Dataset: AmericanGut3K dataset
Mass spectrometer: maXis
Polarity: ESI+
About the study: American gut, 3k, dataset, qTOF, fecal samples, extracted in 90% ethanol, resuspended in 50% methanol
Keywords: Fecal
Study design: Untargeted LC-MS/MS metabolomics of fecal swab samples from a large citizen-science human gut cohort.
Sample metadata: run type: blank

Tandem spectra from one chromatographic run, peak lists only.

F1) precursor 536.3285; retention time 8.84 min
#MZ	Int.
478.3086	5
477.2944	12
421.2257	7
366.1641	7
365.1713	17
363.1804	5
309.1069	5
300.3065	5
299.3040	14
283.2820	23
282.2793	100
281.2870	12
253.0411	8
97.0758	5

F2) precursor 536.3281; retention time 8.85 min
#MZ	Int.
478.3018	12
478.2507	4
477.2927	38
422.2336	7
421.2266	26
421.1830	4
371.0919	4
366.1761	9
365.1654	14
309.1061	11
299.3062	26
283.2831	18
282.2792	100
281.2941	9
253.0431	7
133.0811	4

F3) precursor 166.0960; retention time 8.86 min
#MZ	Int.
166.0962	100
148.0884	6
125.1061	3
125.0872	6
125.0673	3
124.0874	51
124.0508	3
85.0419	4
84.0457	12

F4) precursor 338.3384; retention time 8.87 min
#MZ	Int.
338.3406	100
322.3071	7
321.3101	15
303.2953	11
279.2343	10
254.2265	8
248.2603	7
247.2491	11
213.2046	13
209.1871	7
196.0887	8
181.1012	10
167.1423	6
154.1304	8
153.1185	7
149.1331	7
139.1130	6
137.1317	14
128.1062	12
127.1388	6
125.1003	8
121.1029	9
111.1134	16
105.0693	7
103.0725	11
98.0654	10
97.1025	7
95.0867	20

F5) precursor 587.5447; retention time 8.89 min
#MZ	Int.
586.0443	100
585.4794	9
585.4149	11
585.2595	8
560.0337	11
558.0217	55
540.0208	15
524.5437	11
475.9953	9
386.1340	11
311.3007	26
310.3081	19
294.9693	9
290.0091	9
285.3250	8
282.2661	20
272.9302	10
265.9395	13
248.9309	8
246.9213	9
243.9399	17
204.9721	8
185.1170	18
149.1354	8
117.0906	24
106.0369	8
99.0411	12
87.0477	19

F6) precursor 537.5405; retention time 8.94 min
#MZ	Int.
537.5367	76
535.5146	4
472.7926	5
311.3057	5
300.3080	5
299.3040	29
283.2838	13
282.2794	100
281.2947	28
256.2585	6
143.0487	4

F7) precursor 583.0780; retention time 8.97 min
#MZ	Int.
581.5399	30
581.4583	23
580.5678	36
580.3792	18
565.5149	29
559.0223	25
558.0122	52
545.3905	20
535.5129	24
494.0056	36
402.9413	19
352.0145	19
283.2350	24
282.2796	100
280.2755	19
256.2668	17
248.1625	25
235.1742	21
233.1723	50
228.9771	18
215.1311	19
190.9029	17
186.1254	57
186.0943	17
125.9912	38
117.0909	60
86.0551	18
81.0312	31

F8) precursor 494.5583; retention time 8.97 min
#MZ	Int.
494.5655	100
492.5426	1
492.2893	1
467.8313	1
453.0830	1
435.3570	1
433.3554	1
431.3798	1
382.0710	1
381.1642	1
379.8785	1
372.7995	1
359.7211	1
357.1448	1
309.3301	1
292.0621	1
291.2635	1
283.1730	1
269.3002	1
257.2277	1
250.2502	2
180.1722	1
133.0850	1
121.0981	1
103.9092	1
96.8558	2
90.9744	2
89.0622	1

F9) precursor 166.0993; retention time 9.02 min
#MZ	Int.
166.0968	99
150.0543	4
148.0872	6
131.0828	5
126.0744	11
125.0846	9
125.0695	11
124.0860	100

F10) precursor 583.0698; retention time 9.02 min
#MZ	Int.
581.5519	57
580.5891	48
580.5462	73
563.3967	24
559.0193	44
558.0262	39
545.3600	25
535.5130	27
455.9792	43
414.0800	29
393.9725	33
373.9747	30
371.2180	25
350.2224	23
341.3188	30
324.2888	60
311.3048	29
310.3095	45
302.2052	26
299.3054	91
283.2866	79
282.2786	61
281.2782	35
280.2630	44
214.1270	26
186.1249	61
117.0917	100
99.0790	37

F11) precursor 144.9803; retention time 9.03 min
#MZ	Int.
144.9814	22
129.0317	4
121.9659	100
104.0469	18

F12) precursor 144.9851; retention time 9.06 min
#MZ	Int.
121.9658	100
104.0437	10

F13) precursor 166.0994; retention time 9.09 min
#MZ	Int.
166.0986	100
149.0796	4
148.0876	3
125.0891	8
124.0867	66
84.0464	4
83.0614	3

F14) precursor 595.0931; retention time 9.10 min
#MZ	Int.
327.3362	21
311.3151	24
310.3111	100
309.3260	26

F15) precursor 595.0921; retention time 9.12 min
#MZ	Int.
328.3390	4
327.3365	17
311.3142	18
310.3106	100
309.3285	14
117.0898	5

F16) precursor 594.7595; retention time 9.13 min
#MZ	Int.
327.3364	34
311.3156	13
310.3094	100
309.3271	23

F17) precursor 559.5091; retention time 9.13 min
#MZ	Int.
557.5093	47
557.4545	42
557.4072	51
557.1549	39
556.3469	36
536.8673	37
519.3752	32
515.3124	93
498.3169	28
462.7210	35
427.2728	36
390.8106	28
389.2075	28
383.8044	44
342.7726	28
310.3115	42
282.2833	100
281.2991	42
263.1944	28
235.9058	26
227.0853	47
223.0187	35
211.0203	56
203.1189	60
190.9010	31
165.1207	36
116.9092	31
98.9865	49

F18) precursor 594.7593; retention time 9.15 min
#MZ	Int.
328.3420	5
327.3388	14
311.3148	26
310.3113	100
309.3233	19

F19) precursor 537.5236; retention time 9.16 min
#MZ	Int.
300.3058	7
299.3004	7
283.2807	32
282.2786	100
282.1974	5
281.2985	9
256.2644	5

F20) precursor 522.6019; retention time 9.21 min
#MZ	Int.
522.5992	100
520.6156	5
520.5812	3
502.3029	3
478.7310	4
452.9840	4
440.9697	3
303.0269	6
282.2855	7
271.0061	3
266.8395	4
265.2669	4
255.1244	4
223.0614	3
219.1381	3
208.9097	10
198.7675	7
195.0144	3
192.8970	4
190.9843	4
190.8948	15
186.1090	4
183.9425	3
162.9091	4
159.1039	5
125.0676	5
99.0795	3
89.0568	6

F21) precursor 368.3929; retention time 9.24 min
#MZ	Int.
366.1530	25
349.3230	52
312.3214	100
310.0929	28
307.1884	25
299.1997	34
296.1352	16
268.9800	17
266.9984	19
266.0691	31
227.0535	20
201.1648	17
186.1862	28
184.8708	17
184.1780	46
183.1863	24
175.1321	27
105.0681	28
81.0714	32

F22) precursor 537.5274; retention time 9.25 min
#MZ	Int.
477.2798	5
371.0889	4
300.3191	10
299.3080	19
284.8143	4
283.2830	18
282.2796	100
281.2952	24
268.0033	5
246.9606	5

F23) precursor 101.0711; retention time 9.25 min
#MZ	Int.
101.1059	4
101.0707	100
100.0753	19

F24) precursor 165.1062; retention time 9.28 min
#MZ	Int.
125.0697	5
124.0875	100
123.0849	4
84.0465	7

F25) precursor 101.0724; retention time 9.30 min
#MZ	Int.
101.1100	3
101.0709	100
100.0742	21

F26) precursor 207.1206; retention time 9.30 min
#MZ	Int.
207.1243	100
179.1162	5
167.1219	4
166.0952	18
166.0601	3
165.1142	47
165.0830	6
164.1210	7
151.1002	5
150.0639	8
149.0878	9
148.0871	15
124.0855	5
123.0461	4
83.0610	4

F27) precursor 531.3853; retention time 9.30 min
#MZ	Int.
531.3885	100
529.5417	14
529.3668	27
528.4058	8
517.4426	6
488.3489	6
389.8033	7
345.3921	6
337.8290	6
325.7965	6
324.8095	11
302.2181	8
296.2350	8
275.2393	12
271.1151	7
251.0454	12
233.1810	7
201.1623	7
198.9110	6
169.0340	11
168.0417	18
111.1171	10

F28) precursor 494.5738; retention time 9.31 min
#MZ	Int.
492.5364	100
492.0029	35
486.2558	37
476.5031	46
465.3888	32
448.4278	44
431.3732	38
386.0108	46
364.1837	44
329.1533	31
323.9576	50
289.2056	43
276.9807	34
270.3217	35
269.2991	31
258.2532	31
250.9727	43
242.2866	53
240.2677	71
169.0320	35
168.0775	50
165.0614	43
156.0853	51
132.9865	31
116.9944	38
111.0778	32
87.0460	38
85.1016	57

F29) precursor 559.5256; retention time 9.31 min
#MZ	Int.
559.5192	100
557.5422	11
557.3991	12
557.2216	8
556.5443	8
543.1028	10
540.4932	11
516.2108	8
515.3197	8
515.2883	9
509.4880	9
500.2495	9
473.3087	8
458.2696	7
413.1801	8
327.2128	8
310.3153	11
288.0071	7
282.2807	7
267.2075	17
263.1475	8
248.8593	10
242.2883	8
168.0456	8
147.0543	9
96.0932	7
87.0431	7
83.0872	9

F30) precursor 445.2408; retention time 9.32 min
#MZ	Int.
445.2385	100
443.4341	14
443.3808	6
443.3262	58
443.2358	9
442.4095	7
430.0865	5
401.2393	7
399.2397	10
360.0264	6
342.1903	6
301.0797	4
291.2725	6
265.1339	9
236.0547	6
206.8971	5
173.0326	9
135.1024	7
